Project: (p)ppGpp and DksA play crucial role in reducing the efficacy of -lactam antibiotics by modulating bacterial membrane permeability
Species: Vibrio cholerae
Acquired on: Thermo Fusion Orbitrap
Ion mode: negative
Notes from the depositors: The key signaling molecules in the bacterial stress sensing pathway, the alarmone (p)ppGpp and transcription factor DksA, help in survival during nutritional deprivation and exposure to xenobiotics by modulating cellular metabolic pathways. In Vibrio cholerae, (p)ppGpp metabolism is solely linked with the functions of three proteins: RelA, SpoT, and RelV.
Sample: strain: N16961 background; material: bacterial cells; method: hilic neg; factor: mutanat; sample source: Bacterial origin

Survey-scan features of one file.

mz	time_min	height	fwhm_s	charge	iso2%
230.924	7.14	1.9e4	9	-	-
634.840	7.14	1.9e4	7	-	-
788.766	7.14	1.7e4	7	-	-
536.863	7.14	1.6e4	7	-	-
226.937	7.14	1.6e4	7	-	-
690.789	7.14	1.5e4	9	-	-
314.931	7.14	1.5e4	7	-	-
187.001	7.14	1.5e4	7	-	-
664.765	7.14	1.4e4	11	-	-
658.779	7.14	1.1e4	7	-	-
824.724	7.14	1.1e4	7	-	-
858.720	7.14	9.9e3	5	-	-
256.947	7.14	9.0e3	7	-	-
430.855	7.14	8.7e3	12	-	-
580.821	7.14	7.9e3	11	-	-
760.743	7.14	7.7e3	9	-	-
528.832	7.14	6.8e3	23	-	-
626.809	7.14	6.5e3	11	-	-
353.210	7.14	5.9e3	9	-	-
576.798	7.14	5.4e3	9	-	-
156.775	7.14	4.9e3	9	-	-
157.015	7.17	4.9e4	5	-	-
280.945	7.20	5.2e4	9	-	-
178.973	7.23	5.8e4	16	-	-
227.005	7.23	4.9e4	9	-	-
428.977	7.23	3.7e4	11	-	-
166.994	7.26	4.2e4	23	-	-
320.971	7.26	3.4e4	9	-	-
143.991	7.26	2.6e4	23	-	-
248.987	7.26	2.0e4	11	-	-
802.954	7.29	3.1e4	7	-	-
348.966	7.29	2.6e4	20	-	-
102.957	7.29	2.4e4	25	-	-
223.062	7.29	2.1e4	18	-	-
266.963	7.29	2.0e4	7	-	-
182.013	7.29	1.8e4	20	-	-
681.964	7.29	1.7e4	16	-	-
198.976	7.32	5.2e4	21	-	-
194.989	7.32	5.0e4	19	-	-
127.996	7.32	5.0e4	21	-	-
620.968	7.32	3.9e4	16	-	-
260.976	7.32	3.4e4	23	-	-
632.952	7.32	3.1e4	20	-	-
682.974	7.32	2.6e4	16	-	-
565.969	7.32	2.5e4	16	-	-
140.947	7.32	2.3e4	21	-	-
144.024	7.32	2.2e4	7	-	-
222.981	7.32	2.2e4	14	-	-
430.969	7.32	2.1e4	11	-	-
314.969	7.32	1.9e4	21	-	-
639.957	7.32	1.7e4	16	-	-
837.957	7.32	1.2e4	7	-	-
142.996	7.35	5.4e4	35	-	-
661.970	7.35	5.1e4	16	-	-
141.115	7.35	5.0e4	14	-	-
577.010	7.35	4.1e4	18	-	-
140.919	7.35	3.8e4	7	-	-
650.491	7.35	3.7e4	11	-	-
225.111	7.35	3.5e4	20	-	-
647.972	7.35	3.4e4	16	-	-
803.963	7.35	3.2e4	14	-	-
305.091	7.35	2.9e4	18	-	-
606.971	7.35	2.9e4	14	-	-
512.987	7.35	2.8e4	12	-	-
120.038	7.35	2.6e4	582	-	-
84.991	7.35	2.5e4	25	-	-
140.833	7.35	2.0e4	16	-	-
703.473	7.35	2.0e4	13	-	-
387.123	7.35	1.9e4	16	-	-
140.991	7.35	1.7e4	19	-	-
442.001	7.35	1.7e4	14	-	-
141.051	7.35	1.7e4	18	-	-
141.107	7.35	1.6e4	12	-	-
845.466	7.35	1.6e4	13	-	-
553.988	7.37	5.8e4	14	-	-
751.482	7.37	5.7e4	13	-	-
450.980	7.37	5.4e4	21	-	-
920.047	7.37	5.3e4	11	2	-
947.033	7.37	4.8e4	13	-	-
635.992	7.37	4.8e4	14	-	-
673.028	7.37	4.7e4	14	-	-
364.961	7.37	4.7e4	20	-	-
710.481	7.37	4.4e4	13	-	-
575.495	7.37	4.4e4	13	-	-
446.982	7.37	4.3e4	16	-	-
784.975	7.37	4.2e4	14	-	-
925.019	7.37	4.1e4	9	-	-
913.040	7.37	4.0e4	11	-	-
140.993	7.37	3.8e4	16	-	-
553.012	7.37	3.7e4	14	-	-
305.085	7.37	3.6e4	16	-	-
688.973	7.37	3.6e4	13	-	-
825.976	7.37	3.6e4	13	-	-
796.958	7.37	3.5e4	16	-	-
996.989	7.37	3.4e4	9	-	-
831.036	7.37	3.4e4	9	2	-
141.087	7.37	3.4e4	11	-	-
954.040	7.37	3.3e4	11	-	-
884.957	7.37	3.2e4	16	-	-
948.981	7.37	3.1e4	9	-	-
